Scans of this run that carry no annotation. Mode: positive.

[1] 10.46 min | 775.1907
dominant, >30%: m/z 775.1897
minor, <5%: m/z 99.0817, 115.0774, 117.0917, 133.0856, 157.1243, 175.1349, 389.2532, 409.2699, 447.2945, 512.3243, 570.3707, 679.4601, 737.4998

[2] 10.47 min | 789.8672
dominant, >30%: m/z 789.8655
minor, <5%: m/z 99.0804, 117.0915, 123.0421, 349.1826, 389.2430, 447.2859, 476.2983, 505.3294, 534.3356, 563.3693, 621.4156, 679.4562, 737.5051

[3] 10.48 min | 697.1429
dominant, >30%: m/z 697.1429
minor, <5%: m/z 117.0917, 380.2474, 389.2540, 419.2647, 424.2739, 438.2881, 447.2953, 453.2960, 467.3125, 505.3401, 563.3778, 621.4240, 679.4634

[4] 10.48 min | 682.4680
dominant, >30%: m/z 682.4667
minor, <5%: m/z 117.0920, 175.1334, 389.2513, 431.2805, 433.2808, 447.2970, 460.3027, 467.3104, 505.3386, 621.4232, 678.9485, 679.2010, 679.4571

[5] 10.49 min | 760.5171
dominant, >30%: m/z 760.5159
minor, <5%: m/z 99.0814, 117.0914, 157.1241, 175.1345, 233.1761, 389.2532, 447.2969, 461.2924, 490.3166, 505.3372, 519.3358, 563.3773, 758.9982

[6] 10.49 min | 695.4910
dominant, >30%: m/z 117.0927, 389.2513, 409.2722, 419.2654, 424.2723, 431.2810, 447.2976, 482.3188, 505.3390, 511.3383, 621.4219, 679.4634, 693.2072, 693.4572

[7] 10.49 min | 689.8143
dominant, >30%: m/z 117.0921, 123.0427, 175.1331, 329.1593, 380.2466, 389.2518, 395.2532, 409.2694, 424.2743, 447.2979, 453.2947, 467.3108, 482.3153, 511.3356

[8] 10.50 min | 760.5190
dominant, >30%: m/z 760.5181
minor, <5%: m/z 117.0921, 175.1346, 409.2687, 432.2724, 438.2936, 447.2952, 461.2957, 467.3139, 490.3145, 505.3397, 519.3381, 621.4225, 737.5095

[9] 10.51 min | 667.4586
dominant, >30%: m/z 667.4577
minor, <5%: m/z 99.0820, 117.0921, 175.1358, 331.2136, 380.2486, 389.2536, 409.2683, 438.2906, 447.2971, 467.3109, 505.3399, 563.3821, 621.4230

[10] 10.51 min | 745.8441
dominant, >30%: m/z 745.8422
minor, <5%: m/z 99.0818, 115.0763, 117.0928, 123.0429, 175.1341, 389.2532, 439.2794, 447.2995, 468.3050, 497.3253, 505.3369, 679.4699, 737.5060

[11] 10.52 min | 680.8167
dominant, >30%: m/z 389.2543, 402.2615, 431.2850, 433.2811, 447.2964, 489.3238, 505.3389, 621.4221, 678.4482, 678.7001, 678.9485, 679.1995
intermediate, 5-30%: m/z 117.0913, 563.3784

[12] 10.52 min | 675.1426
dominant, >30%: m/z 117.0921, 375.2389, 380.2473, 389.2555, 402.2639, 409.2724, 431.2845, 433.2817, 438.2903, 447.2963, 460.3060, 467.3127, 489.3254, 505.3384

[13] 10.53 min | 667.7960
dominant, >30%: m/z 667.7946
minor, <5%: m/z 117.0927, 380.2498, 389.2550, 409.2709, 409.7746, 438.2929, 447.2981, 467.3133, 467.8152, 496.3367, 505.3406, 563.3840, 621.4266

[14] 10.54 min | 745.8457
dominant, >30%: m/z 745.8448
minor, <5%: m/z 117.0925, 175.1352, 380.2509, 409.2682, 410.2639, 438.2922, 439.2848, 447.2991, 468.3047, 497.3265, 526.3450, 679.4633, 737.5081

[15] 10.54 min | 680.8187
dominant, >30%: m/z 117.0926, 389.2533, 402.2634, 431.2846, 438.2919, 447.2970, 460.3052, 467.3141, 505.3409, 621.4250, 678.4485, 678.7017, 678.9528, 679.2027

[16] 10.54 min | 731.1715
dominant, >30%: m/z 731.1686
minor, <5%: m/z 117.0927, 157.1249, 175.1342, 417.2679, 446.2906, 447.2996, 475.3095, 505.3426, 533.3501, 679.4636, 682.1376, 682.4689, 682.8055

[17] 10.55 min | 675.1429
dominant, >30%: m/z 117.0922, 375.2390, 380.2498, 402.2630, 409.2736, 431.2838, 433.2834, 438.2929, 447.2976, 460.3057, 467.3123, 489.3255, 491.3261, 505.3372

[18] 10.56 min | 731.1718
dominant, >30%: m/z 731.1712
minor, <5%: m/z 99.0825, 115.0766, 117.0921, 175.1369, 417.2714, 438.2957, 446.2949, 447.2996, 467.3126, 475.3123, 505.3413, 533.3566, 682.4725

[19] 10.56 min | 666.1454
dominant, >30%: m/z 117.0927, 175.1352, 380.2505, 389.2563, 409.2730, 438.2944, 447.2994, 467.3152, 467.8171, 496.3349, 505.3426, 525.3537, 563.3862, 621.4291

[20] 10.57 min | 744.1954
dominant, >30%: m/z 117.0929, 175.1355, 410.2631, 438.2910, 439.2851, 447.2978, 468.3048, 497.3280, 526.3497, 621.4280, 679.4728, 737.5140, 740.4979, 740.8385

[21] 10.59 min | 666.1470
dominant, >30%: m/z 117.0927, 380.2505, 389.2571, 409.2744, 438.2946, 438.7964, 447.3012, 467.3170, 467.8194, 496.3377, 505.3426, 525.3575, 563.3859, 621.4255

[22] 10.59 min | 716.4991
dominant, >30%: m/z 716.4974
intermediate, 5-30%: m/z 714.9786
minor, <5%: m/z 117.0936, 123.0437, 175.1348, 197.0813, 389.2545, 424.2802, 453.3004, 621.4302, 667.4656, 667.8024, 668.1306, 679.4709

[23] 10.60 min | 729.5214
dominant, >30%: m/z 409.2739, 417.2719, 438.2979, 446.2940, 447.3018, 467.3168, 475.3133, 504.3363, 505.3421, 679.4724, 725.9879, 726.2354, 726.4918, 726.7362

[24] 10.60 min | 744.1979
dominant, >30%: m/z 117.0937, 409.2710, 410.2646, 439.2859, 447.2994, 467.3146, 468.3055, 496.3382, 497.3268, 526.3517, 679.4734, 737.5174, 740.5038, 740.8383

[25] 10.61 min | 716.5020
dominant, >30%: m/z 716.5009
minor, <5%: m/z 117.0933, 389.2583, 409.2740, 438.2969, 447.3036, 453.3038, 467.3169, 482.3233, 511.3444, 621.4279, 667.8040, 679.4755, 714.9822

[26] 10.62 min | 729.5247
dominant, >30%: m/z 117.0941, 389.2592, 417.2748, 446.2944, 447.3003, 467.3202, 475.3150, 504.3335, 505.3445, 533.3585, 563.3896, 679.4708, 726.2399, 726.4956

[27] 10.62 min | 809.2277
dominant, >30%: m/z 809.2271
minor, <5%: m/z 117.0932, 133.0885, 157.1254, 175.1372, 233.1783, 438.2922, 439.2889, 447.2938, 476.3069, 505.3369, 563.3792, 621.4174, 795.5561

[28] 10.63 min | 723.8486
dominant, >30%: m/z 117.0937, 380.2531, 388.2505, 389.2599, 417.2735, 438.2976, 446.2951, 447.3022, 467.3175, 475.3163, 504.3386, 667.4684, 667.8016, 668.1321

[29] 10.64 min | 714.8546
dominant, >30%: m/z 117.0948, 123.0452, 409.2794, 424.2831, 438.2998, 447.3046, 453.3080, 482.3271, 496.3437, 511.3489, 621.4362, 667.4715, 667.8068, 679.4825

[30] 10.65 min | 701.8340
dominant, >30%: m/z 701.8301
minor, <5%: m/z 117.0941, 123.0455, 137.0614, 175.1375, 197.0844, 255.1283, 329.1659, 438.3013, 447.3061, 460.3148, 505.3493, 621.4333, 699.6179

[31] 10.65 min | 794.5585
dominant, >30%: m/z 794.5572
minor, <5%: m/z 117.0939, 123.0455, 133.0898, 157.1272, 175.1382, 177.1217, 389.2620, 475.3222, 483.3170, 497.3325, 512.3425, 745.8599, 746.1929

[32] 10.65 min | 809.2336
dominant, >30%: m/z 809.2332
minor, <5%: m/z 99.0836, 117.0944, 157.1270, 175.1369, 389.2512, 447.2992, 476.3106, 505.3430, 563.3821, 592.3987, 621.4287, 679.4750, 795.5641

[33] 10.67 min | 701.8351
dominant, >30%: m/z 701.8334
minor, <5%: m/z 117.0950, 123.0457, 181.0891, 389.2648, 431.2954, 433.2904, 438.3030, 447.3091, 460.3150, 467.3226, 505.3522, 563.3932, 621.4407

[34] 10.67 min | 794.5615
dominant, >30%: m/z 794.5604
minor, <5%: m/z 99.0846, 117.0950, 175.1386, 425.2798, 438.3039, 447.3069, 454.2976, 483.3169, 512.3417, 541.3615, 570.3855, 621.4376, 737.5297

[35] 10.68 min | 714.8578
dominant, >30%: m/z 117.0950, 380.2603, 395.2651, 409.2800, 419.2747, 424.2857, 438.3025, 447.3060, 453.3109, 467.3247, 482.3294, 621.4387, 679.4836, 709.4944

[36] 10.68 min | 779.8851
dominant, >30%: m/z 779.8850
minor, <5%: m/z 99.0834, 117.0948, 123.0458, 157.1277, 175.1401, 233.1819, 374.2397, 403.2087, 417.2784, 467.3245, 490.3298, 731.1852, 737.5217

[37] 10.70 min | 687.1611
dominant, >30%: m/z 687.1597
minor, <5%: m/z 123.0468, 175.1388, 197.0862, 329.1695, 389.2658, 409.2822, 438.3023, 447.3067, 467.3259, 496.3446, 505.3568, 621.4373, 679.4849

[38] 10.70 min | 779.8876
dominant, >30%: m/z 779.8869
minor, <5%: m/z 99.0858, 117.0956, 157.1278, 175.1391, 255.1298, 432.2857, 447.3099, 468.3154, 505.3544, 548.3726, 621.4390, 679.4796, 737.5253

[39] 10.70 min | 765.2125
dominant, >30%: m/z 765.2111
minor, <5%: m/z 117.0952, 123.0463, 157.1284, 175.1391, 447.3107, 716.1757, 716.5117, 716.8426, 762.5222, 762.7751, 763.0246, 763.2733, 763.5283

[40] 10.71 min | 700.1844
dominant, >30%: m/z 117.0957, 123.0466, 373.2495, 402.2753, 409.2826, 431.2924, 433.2931, 438.3039, 447.3111, 460.3185, 467.3241, 489.3391, 679.4827, 697.6619

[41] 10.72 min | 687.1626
dominant, >30%: m/z 687.1611
minor, <5%: m/z 117.0959, 175.1402, 380.2625, 389.2668, 409.2834, 438.3052, 447.3098, 467.3266, 496.3489, 505.3549, 563.3992, 621.4434, 679.4868

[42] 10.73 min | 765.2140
dominant, >30%: m/z 765.2137
minor, <5%: m/z 117.0962, 409.2815, 438.3037, 438.8070, 439.2933, 468.3172, 497.3355, 526.3604, 716.5081, 762.5289, 762.7779, 763.0280, 763.2817

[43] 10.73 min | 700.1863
dominant, >30%: m/z 373.2538, 389.2691, 402.2724, 409.2842, 431.2963, 433.2954, 438.3053, 447.3090, 460.3160, 489.3433, 496.3509, 518.3665, 621.4418, 679.4858

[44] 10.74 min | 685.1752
dominant, >30%: m/z 380.2603, 389.2668, 409.2842, 438.3026, 447.3112, 467.3264, 496.3480, 505.3542, 621.4437, 679.4858, 681.9728, 682.2245, 682.4748, 682.7256

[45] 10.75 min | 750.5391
dominant, >30%: m/z 750.5375
minor, <5%: m/z 117.0961, 175.1399, 329.1722, 389.2675, 409.2818, 417.2780, 446.3020, 447.3102, 504.3475, 621.4421, 701.5037, 701.8372, 702.1720

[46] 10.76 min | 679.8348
dominant, >30%: m/z 117.0964, 175.1408, 380.2598, 389.2663, 409.2824, 438.3048, 447.3106, 467.3273, 467.8288, 496.3492, 505.3544, 525.3715, 554.3943, 621.4430

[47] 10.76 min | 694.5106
dominant, >30%: m/z 117.0955, 123.0467, 409.2814, 431.2938, 433.2950, 438.3056, 447.3097, 460.3178, 467.3264, 489.3429, 505.3555, 679.4877, 692.4871, 692.9817

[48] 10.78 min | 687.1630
dominant, >30%: m/z 687.1622
minor, <5%: m/z 380.2607, 389.2658, 409.2837, 438.3052, 438.8081, 447.3101, 467.3273, 496.3494, 505.3548, 525.3707, 563.3992, 621.4426, 679.4868

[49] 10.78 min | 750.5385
dominant, >30%: m/z 750.5385
minor, <5%: m/z 117.0958, 175.1396, 409.2812, 446.3006, 447.3105, 467.3311, 475.3229, 504.3463, 505.3522, 562.3900, 563.3963, 702.1668, 737.5281

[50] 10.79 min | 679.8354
dominant, >30%: m/z 117.0957, 351.2387, 380.2618, 389.2665, 409.2831, 438.3055, 438.8065, 447.3107, 467.3264, 496.3493, 505.3569, 525.3705, 563.4012, 621.4425

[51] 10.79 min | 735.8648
dominant, >30%: m/z 735.8623
minor, <5%: m/z 115.0802, 117.0960, 123.0473, 424.2913, 453.3143, 482.3305, 496.3482, 505.3535, 511.3536, 679.4862, 686.8254, 687.1617, 687.4963

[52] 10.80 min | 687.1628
dominant, >30%: m/z 687.1622
minor, <5%: m/z 117.0961, 380.2622, 389.2680, 409.2825, 438.3055, 447.3107, 467.3266, 496.3507, 505.3568, 525.3694, 563.4006, 621.4432, 679.4874

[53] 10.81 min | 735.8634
dominant, >30%: m/z 735.8622
minor, <5%: m/z 117.0959, 424.2878, 438.3046, 447.3127, 453.3105, 467.3290, 482.3343, 505.3549, 540.3747, 686.8292, 687.1633, 687.4991, 709.5020

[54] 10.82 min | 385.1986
dominant, >30%: m/z 123.0466, 137.0650, 181.0914, 183.0710, 197.0862, 223.1024, 237.1203, 255.1309
intermediate, 5-30%: m/z 177.0982, 179.1112, 193.0919, 195.1066, 221.1237, 385.1956

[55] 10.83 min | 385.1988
dominant, >30%: m/z 123.0464, 137.0624, 181.0899, 183.0701, 197.0856, 223.1039, 237.1185, 255.1302
intermediate, 5-30%: m/z 121.0675, 179.0753, 195.1062, 209.0893, 295.1662, 385.2041

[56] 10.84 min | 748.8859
dominant, >30%: m/z 117.0958, 175.1398, 389.2656, 409.2806, 417.2819, 438.3054, 446.3005, 447.3094, 467.3242, 504.3463, 505.3516, 563.3971, 679.4854, 737.5319

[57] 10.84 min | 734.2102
dominant, >30%: m/z 117.0955, 395.2659, 409.2829, 438.3042, 447.3120, 453.3129, 467.3276, 482.3326, 505.3547, 511.3550, 540.3795, 679.4902, 686.8260, 687.1621

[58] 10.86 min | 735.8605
dominant, >30%: m/z 735.8596
minor, <5%: m/z 117.0953, 395.2650, 424.2885, 438.3022, 447.3103, 453.3096, 467.3270, 482.3298, 505.3508, 511.3560, 679.4852, 687.1598, 709.4943

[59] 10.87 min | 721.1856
dominant, >30%: m/z 721.1841
intermediate, 5-30%: m/z 718.7476, 718.9994
minor, <5%: m/z 117.0956, 123.0465, 175.1405, 329.1700, 431.2947, 447.3119, 489.3382, 563.3991, 718.4961, 719.2501, 719.4992

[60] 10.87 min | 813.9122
dominant, >30%: m/z 813.9120
minor, <5%: m/z 133.0921, 137.0627, 157.1291, 175.1403, 181.0884, 438.3040, 446.3000, 483.3261, 511.3577, 765.2098, 765.5424, 795.5788, 810.5619

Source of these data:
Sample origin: Mus musculus
Instrument: maXis
Preparation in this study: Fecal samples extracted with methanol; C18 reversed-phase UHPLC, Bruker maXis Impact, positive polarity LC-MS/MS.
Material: feces
Extract: methanol
Method: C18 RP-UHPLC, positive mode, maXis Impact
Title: SEED Mouse Fecal
Tags: mouse, fecal, SEED
